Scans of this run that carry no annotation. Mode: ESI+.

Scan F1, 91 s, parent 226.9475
peak 224.1300 / 120, peak 209.1555 / 88, peak 182.1018 / 68, peak 181.1123 / 104, peak 171.1057 / 104, peak 161.0766 / 135, peak 159.9671 / 104, peak 158.9646 / 999, peak 153.1363 / 62, peak 140.0345 / 88, peak 139.0583 / 307, peak 138.0553 / 99, peak 136.0761 / 109, peak 135.0915 / 104, peak 116.1303 / 234, peak 108.9918 / 78, peak 95.8752 / 62, peak 95.0590 / 78

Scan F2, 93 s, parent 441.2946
peak 441.2969 / 999, peak 424.2713 / 41, peak 385.2584 / 73, peak 328.1469 / 41, peak 308.0641 / 70, peak 307.0696 / 261, peak 304.0163 / 86, peak 262.0915 / 47, peak 241.1011 / 41, peak 238.0301 / 49, peak 237.0358 / 55, peak 236.9048 / 47, peak 236.0324 / 923, peak 226.9527 / 129, peak 175.0333 / 177, peak 158.9663 / 96, peak 140.1383 / 54, peak 98.0228 / 57

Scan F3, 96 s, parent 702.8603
peak 430.9181 / 191, peak 362.9268 / 133, peak 313.9625 / 112, peak 311.0079 / 142, peak 294.9387 / 75, peak 291.9757 / 105, peak 249.0618 / 85, peak 245.9779 / 82, peak 243.0218 / 78, peak 236.0331 / 202, peak 227.9575 / 78, peak 227.0789 / 78, peak 226.9517 / 999, peak 207.0562 / 93, peak 204.0623 / 127, peak 175.0350 / 583, peak 158.9640 / 377, peak 156.0010 / 203

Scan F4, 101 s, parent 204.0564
peak 196.1791 / 199, peak 187.0830 / 187, peak 150.0788 / 187, peak 150.0605 / 222, peak 149.1052 / 175, peak 142.0594 / 391, peak 128.0627 / 245, peak 121.0262 / 432, peak 120.0805 / 345, peak 119.0470 / 199, peak 115.0521 / 298, peak 107.0583 / 269, peak 105.0685 / 310, peak 105.0418 / 181, peak 98.9691 / 169, peak 98.0338 / 263, peak 97.9672 / 999, peak 95.0549 / 169

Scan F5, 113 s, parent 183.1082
peak 147.0909 / 45, peak 139.1222 / 37, peak 124.0388 / 120, peak 123.0986 / 77, peak 122.0955 / 999, peak 121.0831 / 44, peak 120.0799 / 470, peak 118.0648 / 54, peak 105.0683 / 66, peak 103.0526 / 41, peak 95.0307 / 20

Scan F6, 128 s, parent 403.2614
peak 403.2654 / 135, peak 386.2579 / 161, peak 385.2553 / 999, peak 368.2479 / 91, peak 367.2451 / 458, peak 325.2238 / 275, peak 227.1387 / 91, peak 195.1238 / 162, peak 170.1284 / 258, peak 156.1011 / 422, peak 153.1015 / 204, peak 142.0963 / 206, peak 141.1124 / 100, peak 128.1061 / 620, peak 125.1063 / 67, peak 100.0743 / 272, peak 99.0903 / 655, peak 98.0826 / 109

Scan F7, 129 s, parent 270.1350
peak 270.1377 / 39, peak 253.1123 / 20, peak 211.0898 / 27, peak 164.0900 / 92, peak 163.0866 / 999, peak 144.0439 / 21, peak 135.0913 / 204, peak 107.0584 / 103, peak 107.0488 / 90

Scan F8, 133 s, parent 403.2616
peak 403.2666 / 133, peak 386.2589 / 174, peak 385.2558 / 999, peak 368.2478 / 87, peak 367.2451 / 540, peak 325.2234 / 276, peak 227.1389 / 83, peak 195.1240 / 183, peak 170.1286 / 271, peak 156.1012 / 443, peak 153.1014 / 196, peak 142.0968 / 219, peak 141.1128 / 109, peak 128.1061 / 672, peak 125.1063 / 74, peak 100.0741 / 281, peak 99.0904 / 707, peak 98.0823 / 117

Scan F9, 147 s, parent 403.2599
peak 386.2581 / 194, peak 385.2555 / 999, peak 368.2477 / 91, peak 367.2446 / 539, peak 325.2229 / 293, peak 227.1390 / 85, peak 195.1242 / 144, peak 170.1287 / 250, peak 156.1012 / 371, peak 153.1017 / 154, peak 142.0968 / 180, peak 141.1126 / 81, peak 128.1061 / 539, peak 125.1064 / 79, peak 124.0854 / 57, peak 100.0743 / 259, peak 99.0902 / 638, peak 98.0825 / 117

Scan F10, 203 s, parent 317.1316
peak 234.1087 / 379, peak 183.1120 / 244, peak 173.0926 / 492, peak 166.0527 / 254, peak 162.9719 / 229, peak 157.0757 / 217, peak 138.0652 / 260, peak 136.0752 / 211, peak 133.0306 / 443, peak 129.1018 / 532, peak 128.1068 / 718, peak 120.0799 / 999, peak 112.0859 / 416, peak 110.0707 / 376, peak 108.0801 / 217, peak 105.0686 / 452, peak 104.0517 / 428, peak 102.0538 / 434

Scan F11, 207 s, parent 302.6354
peak 289.1642 / 171, peak 285.1229 / 327, peak 250.1526 / 597, peak 229.0624 / 155, peak 223.9430 / 193, peak 195.0913 / 320, peak 183.1498 / 181, peak 156.0999 / 282, peak 156.0766 / 155, peak 148.0598 / 796, peak 134.9539 / 146, peak 130.0488 / 188, peak 128.1059 / 999, peak 120.0795 / 258, peak 113.0699 / 160, peak 112.0859 / 233, peak 110.0698 / 195, peak 102.0541 / 392

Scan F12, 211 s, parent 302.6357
peak 242.1254 / 189, peak 195.0920 / 382, peak 159.0582 / 189, peak 157.0316 / 394, peak 148.0599 / 372, peak 146.9968 / 233, peak 134.9543 / 416, peak 130.0486 / 726, peak 129.1027 / 261, peak 128.1059 / 999, peak 122.0988 / 186, peak 120.0800 / 465, peak 112.0871 / 270, peak 110.0715 / 397, peak 105.0674 / 335, peak 104.0513 / 341, peak 102.0536 / 307, peak 98.0582 / 279

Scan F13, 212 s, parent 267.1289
peak 267.1322 / 102, peak 196.0927 / 60, peak 150.0606 / 24, peak 149.0581 / 26, peak 134.0259 / 73, peak 131.0477 / 40, peak 129.1024 / 31, peak 122.0265 / 54, peak 120.0808 / 50, peak 116.0688 / 34, peak 112.0852 / 24, peak 112.0351 / 48, peak 110.0695 / 65, peak 108.0510 / 112, peak 107.0481 / 999, peak 104.9996 / 34, peak 103.0538 / 38, peak 98.0597 / 43

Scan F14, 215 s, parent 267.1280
peak 267.1309 / 999, peak 196.0940 / 799, peak 177.0984 / 80, peak 152.0569 / 79, peak 152.0350 / 88, peak 136.0751 / 83, peak 134.0257 / 432, peak 128.1066 / 134, peak 125.0693 / 103, peak 121.0375 / 96, peak 120.0791 / 255, peak 112.0359 / 368, peak 110.0690 / 119, peak 107.0475 / 366, peak 103.0536 / 90, peak 100.0738 / 90, peak 98.0586 / 90, peak 97.9895 / 99

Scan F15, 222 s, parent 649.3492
peak 649.3520 / 335, peak 642.3447 / 110, peak 641.8417 / 341, peak 641.3392 / 699, peak 640.8386 / 999, peak 632.8267 / 52, peak 632.3287 / 91, peak 619.8450 / 58, peak 619.3430 / 142, peak 618.8418 / 147, peak 610.3318 / 43, peak 574.8113 / 51, peak 489.7603 / 42, peak 403.2658 / 50, peak 298.1764 / 102, peak 227.1385 / 213, peak 199.1446 / 64, peak 133.0597 / 62

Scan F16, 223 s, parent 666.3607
peak 666.3649 / 224, peak 659.3510 / 97, peak 658.8489 / 293, peak 658.3511 / 541, peak 657.9224 / 47, peak 657.8480 / 999, peak 649.8331 / 56, peak 649.3444 / 52, peak 636.3531 / 88, peak 635.8553 / 165, peak 591.8234 / 62, peak 424.7026 / 48, peak 298.1764 / 82, peak 228.1434 / 65, peak 227.1392 / 181, peak 199.1453 / 71, peak 156.1011 / 81, peak 133.0602 / 73

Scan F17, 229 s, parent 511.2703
peak 427.2458 / 68, peak 387.7451 / 148, peak 387.2426 / 131, peak 326.2455 / 58, peak 268.1350 / 176, peak 267.1317 / 999, peak 233.1295 / 53, peak 233.0920 / 74, peak 211.1444 / 92, peak 196.0940 / 73, peak 183.1499 / 93, peak 169.0966 / 50, peak 136.0753 / 57, peak 129.1021 / 55, peak 128.1066 / 46, peak 120.0797 / 77, peak 104.0513 / 100, peak 99.0902 / 50

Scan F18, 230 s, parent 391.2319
peak 387.7430 / 93, peak 387.2421 / 114, peak 286.2066 / 188, peak 245.1128 / 96, peak 224.1466 / 108, peak 223.1442 / 999, peak 180.1582 / 95, peak 179.1538 / 845, peak 175.0865 / 162, peak 158.0599 / 129, peak 152.0697 / 106, peak 129.1018 / 97, peak 126.1025 / 94, peak 120.0807 / 122, peak 112.1107 / 160, peak 112.0846 / 112, peak 110.0953 / 388, peak 108.0796 / 150

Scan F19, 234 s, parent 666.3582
peak 666.3601 / 470, peak 661.3145 / 103, peak 659.8314 / 123, peak 658.3511 / 518, peak 657.8486 / 999, peak 654.8316 / 145, peak 649.8416 / 127, peak 638.3088 / 162, peak 635.8572 / 178, peak 591.8198 / 138, peak 492.2820 / 97, peak 384.0300 / 154, peak 313.1405 / 101, peak 298.1732 / 127, peak 233.0923 / 259, peak 227.1397 / 162, peak 215.1390 / 191, peak 147.0897 / 97

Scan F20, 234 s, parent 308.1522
peak 233.0929 / 999, peak 217.0960 / 139, peak 187.0435 / 148, peak 184.0424 / 104, peak 141.9698 / 108, peak 136.0740 / 180, peak 136.0393 / 145, peak 132.0991 / 124, peak 129.1006 / 118, peak 129.0697 / 95, peak 128.0618 / 135, peak 124.0886 / 103, peak 120.0796 / 83, peak 112.0865 / 81, peak 110.0691 / 93, peak 109.0742 / 83, peak 104.0511 / 101, peak 98.0585 / 92

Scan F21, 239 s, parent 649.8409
peak 649.8447 / 351, peak 642.8333 / 79, peak 642.3339 / 235, peak 641.8328 / 639, peak 641.3310 / 999, peak 632.8199 / 45, peak 620.3365 / 43, peak 619.8389 / 132, peak 619.3359 / 205, peak 610.8266 / 35, peak 575.3060 / 46, peak 528.2636 / 46, peak 298.1761 / 136, peak 227.1392 / 230, peak 200.1031 / 38, peak 199.1435 / 51, peak 133.0599 / 81, peak 101.0693 / 36

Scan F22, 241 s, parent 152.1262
peak 137.0467 / 509, peak 136.0364 / 70, peak 135.0294 / 79, peak 134.0603 / 147, peak 133.0514 / 82, peak 131.0464 / 61, peak 122.0589 / 134, peak 121.0457 / 134, peak 120.0434 / 999, peak 117.0570 / 171, peak 115.0546 / 163, peak 108.0788 / 145, peak 107.0363 / 58, peak 106.0624 / 124, peak 105.0451 / 63, peak 104.0584 / 68, peak 103.0523 / 247, peak 98.0962 / 129

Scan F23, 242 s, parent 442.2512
peak 442.2543 / 582, peak 439.2643 / 76, peak 427.2481 / 50, peak 421.2553 / 115, peak 386.7155 / 102, peak 386.2133 / 409, peak 385.7121 / 999, peak 377.1987 / 79, peak 333.2207 / 50, peak 305.6870 / 49, peak 287.0183 / 117, peak 211.1439 / 75, peak 195.1242 / 58, peak 156.1009 / 67, peak 133.0605 / 60, peak 128.1052 / 105, peak 122.0261 / 74, peak 104.0513 / 67

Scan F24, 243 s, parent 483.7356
peak 483.7387 / 381, peak 470.2710 / 155, peak 463.2148 / 100, peak 426.2822 / 120, peak 402.2038 / 107, peak 395.7425 / 261, peak 395.2402 / 457, peak 376.1877 / 93, peak 290.0732 / 100, peak 262.1199 / 96, peak 261.1231 / 260, peak 246.1148 / 93, peak 245.1136 / 999, peak 211.1455 / 194, peak 197.1272 / 107, peak 183.1495 / 160, peak 136.0750 / 208, peak 128.1078 / 102

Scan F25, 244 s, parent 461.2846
peak 461.2873 / 333, peak 445.2589 / 261, peak 427.2490 / 108, peak 403.2333 / 302, peak 385.2252 / 59, peak 248.1400 / 118, peak 227.1386 / 163, peak 218.1293 / 65, peak 189.1027 / 96, peak 178.1045 / 109, peak 177.1024 / 999, peak 156.1011 / 385, peak 148.0743 / 179, peak 136.0746 / 102, peak 128.1064 / 424, peak 107.0486 / 167, peak 104.0514 / 275, peak 99.0903 / 162

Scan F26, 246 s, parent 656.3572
peak 656.3606 / 262, peak 649.3494 / 56, peak 648.8492 / 223, peak 648.3475 / 644, peak 647.8472 / 999, peak 639.8377 / 35, peak 639.3345 / 73, peak 626.8516 / 41, peak 626.3507 / 144, peak 625.8537 / 159, peak 617.8400 / 31, peak 581.8196 / 51, peak 312.1920 / 59, peak 298.1784 / 43, peak 241.1546 / 116, peak 227.1386 / 81, peak 213.1597 / 27, peak 133.0596 / 61

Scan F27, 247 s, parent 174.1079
peak 167.0713 / 28, peak 155.0597 / 137, peak 134.9535 / 33, peak 133.1044 / 52, peak 133.0663 / 33, peak 132.1008 / 999, peak 130.0720 / 79, peak 129.0687 / 248, peak 128.1062 / 129, peak 128.0617 / 259, peak 127.0550 / 67, peak 117.0573 / 34, peak 116.0588 / 44, peak 115.0540 / 81, peak 105.0667 / 51, peak 105.0307 / 29, peak 101.0033 / 36, peak 97.9912 / 34

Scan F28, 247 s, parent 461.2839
peak 461.2868 / 322, peak 445.2586 / 271, peak 427.2498 / 129, peak 403.2336 / 273, peak 248.1393 / 148, peak 227.1381 / 130, peak 218.1281 / 69, peak 189.1021 / 95, peak 178.1052 / 117, peak 177.1022 / 999, peak 156.1013 / 366, peak 148.0751 / 162, peak 142.0973 / 69, peak 136.0745 / 79, peak 128.1060 / 457, peak 107.0479 / 147, peak 104.0515 / 305, peak 99.0901 / 140

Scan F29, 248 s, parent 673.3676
peak 666.3497 / 120, peak 665.8620 / 315, peak 665.3582 / 591, peak 664.8572 / 999, peak 642.8647 / 161, peak 540.3027 / 121, peak 442.2363 / 161, peak 441.2323 / 495, peak 413.2399 / 152, peak 377.1816 / 226, peak 352.1524 / 265, peak 340.1889 / 115, peak 328.1514 / 535, peak 241.1527 / 148, peak 227.1032 / 221, peak 199.1092 / 347, peak 134.0269 / 105, peak 102.0539 / 123

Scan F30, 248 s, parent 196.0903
peak 182.0840 / 98, peak 177.1032 / 88, peak 154.0712 / 208, peak 153.0653 / 130, peak 150.1095 / 130, peak 149.1069 / 999, peak 135.0919 / 122, peak 135.0435 / 115, peak 124.1118 / 133, peak 123.0902 / 241, peak 122.0832 / 150, peak 121.0757 / 236, peak 120.0800 / 364, peak 107.0473 / 437, peak 107.0077 / 120, peak 106.0632 / 114, peak 103.0538 / 218, peak 98.0593 / 280

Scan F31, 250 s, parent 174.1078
peak 155.0603 / 61, peak 133.1042 / 78, peak 132.1009 / 999, peak 130.0710 / 39, peak 129.1128 / 23, peak 129.0706 / 188, peak 128.1067 / 241, peak 128.0622 / 198, peak 127.0539 / 45, peak 117.0677 / 28, peak 115.0549 / 61, peak 107.9894 / 29, peak 107.0751 / 30, peak 105.0676 / 23, peak 102.0203 / 28, peak 100.0724 / 37, peak 98.0941 / 46, peak 97.9933 / 48

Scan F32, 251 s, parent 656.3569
peak 656.3608 / 305, peak 649.3436 / 164, peak 648.8452 / 415, peak 648.3450 / 956, peak 647.8465 / 999, peak 639.8364 / 45, peak 639.3328 / 59, peak 627.3509 / 43, peak 626.8480 / 87, peak 626.3493 / 162, peak 625.8510 / 131, peak 312.1924 / 88, peak 298.1772 / 48, peak 241.1545 / 210, peak 227.1392 / 64, peak 213.1603 / 47, peak 133.0596 / 86, peak 101.0697 / 46

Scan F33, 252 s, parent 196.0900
peak 169.1336 / 182, peak 154.0725 / 205, peak 153.0652 / 154, peak 149.1041 / 137, peak 148.0755 / 171, peak 141.1376 / 117, peak 136.1102 / 94, peak 135.0441 / 156, peak 135.0264 / 97, peak 124.1115 / 222, peak 121.0830 / 97, peak 120.0798 / 651, peak 107.0477 / 999, peak 106.0630 / 219, peak 104.0598 / 127, peak 103.0534 / 262, peak 100.0752 / 132, peak 98.0581 / 285

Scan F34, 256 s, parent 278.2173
peak 235.1122 / 54, peak 231.2002 / 47, peak 230.1971 / 349, peak 220.0884 / 281, peak 213.1643 / 165, peak 205.1011 / 68, peak 197.1281 / 54, peak 192.0924 / 129, peak 188.1750 / 47, peak 185.1646 / 200, peak 142.1220 / 66, peak 142.0862 / 449, peak 134.0260 / 148, peak 131.1290 / 68, peak 128.1062 / 72, peak 120.0803 / 56, peak 115.0937 / 55, peak 114.0904 / 999

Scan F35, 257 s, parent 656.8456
peak 656.8531 / 386, peak 649.8406 / 61, peak 649.3439 / 239, peak 648.8409 / 593, peak 648.3398 / 999, peak 647.8468 / 214, peak 639.8309 / 49, peak 627.3476 / 59, peak 626.8474 / 114, peak 626.3454 / 253, peak 617.8321 / 53, peak 582.3119 / 69, peak 528.2650 / 51, peak 312.1925 / 119, peak 242.1575 / 46, peak 241.1541 / 209, peak 213.1604 / 56, peak 133.0598 / 73

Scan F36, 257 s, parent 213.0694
peak 213.0685 / 253, peak 211.1448 / 995, peak 210.0234 / 561, peak 183.1493 / 405, peak 167.0609 / 594, peak 165.0245 / 770, peak 164.0688 / 899, peak 155.1582 / 265, peak 154.0730 / 923, peak 153.0658 / 257, peak 147.0128 / 530, peak 138.1260 / 325, peak 131.0477 / 421, peak 120.0448 / 373, peak 118.0649 / 401, peak 114.0886 / 730, peak 103.0526 / 305, peak 98.0595 / 999

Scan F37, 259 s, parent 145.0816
peak 143.0719 / 171, peak 134.9181 / 105, peak 134.0594 / 96, peak 131.0459 / 92, peak 122.0489 / 88, peak 118.0636 / 219, peak 115.0525 / 232, peak 113.0076 / 83, peak 107.0070 / 88, peak 106.9681 / 110, peak 106.0638 / 114, peak 105.0422 / 175, peak 104.9950 / 140, peak 103.0537 / 999, peak 101.9978 / 105, peak 100.8903 / 88, peak 100.1083 / 105, peak 95.0432 / 145

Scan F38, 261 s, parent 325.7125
peak 270.1765 / 63, peak 269.1734 / 495, peak 249.1323 / 115, peak 244.1652 / 132, peak 227.1586 / 85, peak 226.1548 / 831, peak 197.1281 / 180, peak 169.1336 / 423, peak 150.0578 / 145, peak 146.0626 / 145, peak 133.0310 / 89, peak 130.1044 / 56, peak 129.1015 / 999, peak 128.1059 / 60, peak 120.0801 / 47, peak 116.0696 / 331, peak 104.0515 / 297, peak 98.0585 / 84

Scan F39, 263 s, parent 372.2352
peak 372.2378 / 999, peak 363.7238 / 17, peak 342.7139 / 17, peak 301.2353 / 12, peak 284.2087 / 16, peak 280.2007 / 16, peak 279.6993 / 91, peak 279.1980 / 323, peak 256.2109 / 16, peak 253.1659 / 12, peak 239.1867 / 16, peak 230.1649 / 36, peak 205.0973 / 29, peak 188.0707 / 65, peak 159.0916 / 52, peak 126.1017 / 35, peak 115.0862 / 12, peak 112.0856 / 17

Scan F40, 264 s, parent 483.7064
peak 427.2460 / 324, peak 372.2393 / 546, peak 326.0702 / 398, peak 325.0664 / 999, peak 261.1247 / 504, peak 230.1347 / 337, peak 215.1006 / 324, peak 211.1452 / 729, peak 197.1289 / 385, peak 183.1495 / 864, peak 173.0906 / 357, peak 169.1339 / 405, peak 167.0933 / 347, peak 146.0600 / 324, peak 136.0753 / 710, peak 129.1012 / 459, peak 120.0798 / 700, peak 104.0511 / 424

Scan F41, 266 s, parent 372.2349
peak 372.2378 / 999, peak 363.7245 / 18, peak 342.7139 / 21, peak 280.2014 / 17, peak 279.6998 / 89, peak 279.1979 / 339, peak 270.1929 / 20, peak 256.1949 / 16, peak 239.1502 / 14, peak 230.1638 / 14, peak 225.1706 / 18, peak 223.1559 / 25, peak 205.0972 / 31, peak 188.0707 / 66, peak 159.0919 / 60, peak 146.0588 / 15, peak 126.1019 / 50, peak 115.0853 / 18

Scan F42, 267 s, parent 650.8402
peak 650.8417 / 284, peak 643.8331 / 86, peak 643.3336 / 237, peak 642.8315 / 623, peak 642.3302 / 999, peak 634.3203 / 27, peak 633.8161 / 49, peak 621.3353 / 35, peak 620.8361 / 96, peak 620.3353 / 186, peak 576.8056 / 29, peak 576.3070 / 26, peak 426.2348 / 28, peak 298.1756 / 87, peak 228.1415 / 27, peak 227.1389 / 174, peak 200.1031 / 30, peak 133.0597 / 45

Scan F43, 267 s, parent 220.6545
peak 191.0852 / 450, peak 178.0807 / 307, peak 165.1015 / 372, peak 150.0572 / 597, peak 148.0742 / 298, peak 135.0855 / 251, peak 134.9544 / 999, peak 133.0285 / 294, peak 130.0847 / 324, peak 128.1054 / 316, peak 126.1026 / 303, peak 123.0903 / 303, peak 121.0755 / 342, peak 120.0807 / 424, peak 111.0910 / 246, peak 104.0521 / 277, peak 100.0733 / 294, peak 98.0220 / 294

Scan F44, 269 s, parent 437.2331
peak 437.2359 / 999, peak 382.2011 / 37, peak 372.2407 / 56, peak 231.1725 / 45, peak 230.0788 / 82, peak 217.1351 / 29, peak 213.0878 / 35, peak 197.1286 / 48, peak 170.1361 / 31, peak 169.1346 / 68, peak 154.1218 / 29, peak 145.0652 / 40, peak 136.0613 / 69, peak 131.0484 / 36, peak 129.1017 / 36, peak 128.1074 / 60, peak 120.0804 / 115, peak 104.0536 / 31

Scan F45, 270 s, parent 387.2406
peak 387.2431 / 999, peak 378.7320 / 41, peak 372.7367 / 34, peak 372.2363 / 31, peak 357.7210 / 56, peak 308.9732 / 36, peak 286.7059 / 67, peak 286.2059 / 295, peak 230.9603 / 37, peak 229.1563 / 29, peak 221.0929 / 152, peak 214.9883 / 39, peak 175.0865 / 97, peak 136.9734 / 62, peak 136.0758 / 30, peak 126.1017 / 48, peak 120.0797 / 26, peak 115.0844 / 28

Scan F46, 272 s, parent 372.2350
peak 372.2376 / 999, peak 364.2259 / 22, peak 363.7243 / 46, peak 342.7140 / 37, peak 279.6997 / 96, peak 279.1977 / 344, peak 271.1850 / 22, peak 270.1923 / 34, peak 253.1655 / 35, peak 225.1708 / 36, peak 223.1575 / 36, peak 214.1434 / 31, peak 205.0973 / 30, peak 188.0709 / 93, peak 183.1487 / 31, peak 173.0421 / 21, peak 159.0920 / 66, peak 112.0859 / 40

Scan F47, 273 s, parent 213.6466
peak 211.1438 / 999, peak 197.1302 / 240, peak 190.1202 / 72, peak 183.1490 / 178, peak 175.1183 / 74, peak 167.1534 / 76, peak 155.1541 / 128, peak 154.0742 / 148, peak 138.1262 / 113, peak 122.0865 / 203, peak 121.0834 / 152, peak 120.0798 / 326, peak 114.0900 / 221, peak 111.0413 / 79, peak 103.0522 / 78, peak 100.0728 / 92, peak 98.0588 / 438, peak 97.9927 / 71

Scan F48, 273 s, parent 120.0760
peak 120.0776 / 263, peak 105.0436 / 97, peak 104.0569 / 107, peak 103.0532 / 999, peak 102.0468 / 140

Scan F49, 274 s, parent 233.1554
peak 233.1568 / 369, peak 231.1127 / 459, peak 230.0766 / 355, peak 225.1705 / 404, peak 183.1490 / 344, peak 174.1383 / 188, peak 173.0426 / 748, peak 159.1209 / 188, peak 159.0911 / 999, peak 157.1080 / 448, peak 132.1007 / 478, peak 132.0806 / 606, peak 130.0628 / 205, peak 129.1018 / 502, peak 120.0796 / 633, peak 115.0839 / 248, peak 112.0856 / 660, peak 103.0542 / 202

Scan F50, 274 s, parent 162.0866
peak 155.0581 / 32, peak 144.0797 / 33, peak 130.0629 / 40, peak 128.0632 / 30, peak 121.0831 / 50, peak 120.0798 / 999, peak 119.0724 / 39, peak 118.0630 / 22, peak 117.0574 / 91, peak 115.0533 / 89, peak 108.0028 / 20, peak 107.0485 / 40, peak 105.0685 / 30, peak 105.0439 / 102, peak 104.0565 / 30, peak 103.0530 / 819, peak 102.0436 / 35, peak 95.0473 / 20

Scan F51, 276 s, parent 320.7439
peak 315.2518 / 210, peak 298.2133 / 206, peak 237.8321 / 129, peak 230.1969 / 175, peak 213.1608 / 249, peak 205.0967 / 283, peak 188.0708 / 759, peak 185.1628 / 217, peak 171.0477 / 131, peak 159.0915 / 259, peak 157.1336 / 279, peak 146.0599 / 149, peak 142.0856 / 669, peak 130.0639 / 231, peak 126.1019 / 128, peak 120.0789 / 145, peak 114.0904 / 999, peak 112.0845 / 148

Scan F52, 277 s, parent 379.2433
peak 379.2457 / 999, peak 370.7324 / 15, peak 349.7215 / 17, peak 301.2347 / 14, peak 287.2083 / 14, peak 286.7072 / 85, peak 286.2057 / 296, peak 284.2082 / 16, peak 256.2131 / 18, peak 253.1660 / 15, peak 239.1866 / 16, peak 230.1649 / 31, peak 205.0970 / 29, peak 188.0705 / 73, peak 159.0917 / 53, peak 126.1017 / 35, peak 115.0856 / 14, peak 112.0859 / 19

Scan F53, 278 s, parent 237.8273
peak 225.1712 / 175, peak 221.1602 / 160, peak 188.1510 / 104, peak 188.0705 / 421, peak 183.1488 / 139, peak 174.1352 / 120, peak 170.0605 / 93, peak 160.0955 / 105, peak 159.0912 / 999, peak 158.0843 / 173, peak 157.1081 / 225, peak 146.0587 / 167, peak 142.0647 / 122, peak 132.0799 / 341, peak 130.0645 / 334, peak 126.1019 / 165, peak 115.0862 / 157, peak 112.0864 / 294

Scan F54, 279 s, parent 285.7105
peak 285.7131 / 999, peak 283.2244 / 122, peak 263.2030 / 118, peak 256.2128 / 233, peak 253.1650 / 102, peak 237.8308 / 284, peak 221.0911 / 123, peak 188.1521 / 137, peak 188.0700 / 362, peak 159.0917 / 243, peak 151.0394 / 204, peak 146.0591 / 189, peak 130.0645 / 310, peak 126.1019 / 223, peak 120.0800 / 237, peak 115.0852 / 159, peak 114.0910 / 156, peak 112.0852 / 272

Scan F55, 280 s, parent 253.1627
peak 253.1660 / 127, peak 239.1866 / 115, peak 238.1651 / 253, peak 237.8308 / 568, peak 221.1596 / 275, peak 189.0739 / 114, peak 188.1505 / 385, peak 188.0705 / 999, peak 170.0600 / 330, peak 159.0917 / 618, peak 146.0594 / 330, peak 144.0801 / 105, peak 132.0800 / 186, peak 130.0644 / 905, peak 126.1017 / 408, peak 118.0641 / 103, peak 115.0856 / 264, peak 112.0858 / 328

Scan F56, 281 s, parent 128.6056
peak 127.0544 / 559, peak 126.0455 / 129, peak 118.0531 / 312, peak 117.0534 / 204, peak 106.1444 / 150, peak 105.0672 / 140, peak 104.0567 / 623, peak 103.0544 / 999, peak 102.0447 / 215, peak 101.0387 / 150

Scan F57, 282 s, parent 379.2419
peak 379.2452 / 999, peak 370.7320 / 15, peak 349.7209 / 17, peak 301.2348 / 11, peak 287.2082 / 14, peak 286.7069 / 78, peak 286.2055 / 271, peak 284.2080 / 13, peak 256.2130 / 14, peak 253.1658 / 10, peak 239.1863 / 13, peak 230.1647 / 29, peak 205.0970 / 21, peak 188.0704 / 59, peak 159.0916 / 44, peak 126.1018 / 28, peak 115.0855 / 11, peak 112.0857 / 15

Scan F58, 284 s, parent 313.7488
peak 313.7519 / 104, peak 302.2631 / 20, peak 301.2598 / 98, peak 227.1755 / 46, peak 220.1675 / 67, peak 214.1629 / 53, peak 213.1596 / 450, peak 196.1329 / 87, peak 189.1792 / 25, peak 188.1756 / 255, peak 185.1646 / 196, peak 171.1494 / 58, peak 150.1294 / 72, peak 143.0891 / 78, peak 142.0855 / 996, peak 115.0935 / 58, peak 114.0902 / 999, peak 100.0742 / 22

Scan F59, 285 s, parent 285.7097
peak 285.7128 / 323, peak 264.1795 / 130, peak 239.1492 / 519, peak 229.1472 / 193, peak 221.0922 / 300, peak 211.1436 / 285, peak 188.1525 / 154, peak 188.0699 / 999, peak 185.1029 / 162, peak 170.0601 / 265, peak 159.0917 / 610, peak 146.0596 / 261, peak 132.0797 / 198, peak 130.0649 / 388, peak 126.1033 / 154, peak 120.0798 / 236, peak 118.0629 / 117, peak 112.0842 / 181

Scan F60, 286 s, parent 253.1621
peak 253.1661 / 119, peak 239.1864 / 116, peak 238.1649 / 315, peak 237.8309 / 747, peak 225.1701 / 116, peak 221.1596 / 304, peak 188.1506 / 357, peak 188.0706 / 999, peak 170.0598 / 318, peak 159.0916 / 644, peak 146.0593 / 333, peak 144.0801 / 111, peak 132.0798 / 169, peak 130.0645 / 852, peak 126.1018 / 376, peak 118.0640 / 114, peak 115.0856 / 285, peak 112.0859 / 312

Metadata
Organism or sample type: Photorhabdus or Xenorhabdus
MS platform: impact
Preparation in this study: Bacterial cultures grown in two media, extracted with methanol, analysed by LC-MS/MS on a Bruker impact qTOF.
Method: Bruker impact qTOF LC-MS/MS
Extract: methanol
Material: bacterial culture extract
Study: PhotoXeno Thai screen
